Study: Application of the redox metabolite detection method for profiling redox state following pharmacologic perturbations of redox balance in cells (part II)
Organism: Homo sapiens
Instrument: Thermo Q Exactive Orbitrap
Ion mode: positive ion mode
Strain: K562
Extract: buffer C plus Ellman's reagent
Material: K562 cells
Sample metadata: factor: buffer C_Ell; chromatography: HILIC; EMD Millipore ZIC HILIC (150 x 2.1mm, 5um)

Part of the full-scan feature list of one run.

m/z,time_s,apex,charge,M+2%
197.128,236,4.8e5,-,-
841.948,236,3.0e5,-,-
435.938,236,3.0e5,-,-
491.981,236,3.0e5,-,-
436.932,236,2.6e5,-,-
421.959,236,2.3e5,-,-
227.102,236,2.0e5,-,-
90.547,236,1.8e5,-,-
313.175,236,1.7e5,-,-
90.546,236,1.6e5,-,-
268.103,236,1.5e5,-,-
159.149,236,1.2e5,-,-
610.182,236,1.2e5,-,-
205.086,236,1.1e5,-,-
83.775,236,9.9e4,-,-
403.304,236,8.1e4,-,-
132.102,236,7.5e4,-,-
136.021,240,1.4e5,-,-
251.077,242,6.9e5,-,-
172.060,242,4.1e5,-,-
313.143,242,1.7e5,-,-
74.060,242,1.5e5,-,-
350.986,242,1.5e5,-,-
257.076,242,1.5e5,-,-
462.145,242,1.2e5,-,-
811.666,242,1.0e5,-,-
137.046,244,4.8e5,-,-
258.108,244,1.5e5,-,-
151.075,244,8.3e4,-,-
72.044,246,1.3e5,-,-
252.080,246,1.3e5,-,-
167.081,249,3.2e5,-,-
112.050,249,2.5e5,-,-
163.133,249,2.1e5,-,-
818.927,249,1.9e5,-,-
158.117,251,2.5e5,-,-
199.169,251,1.5e5,-,-
100.112,251,1.1e5,-,-
310.129,253,2.0e5,-,-
180.086,253,1.6e5,-,-
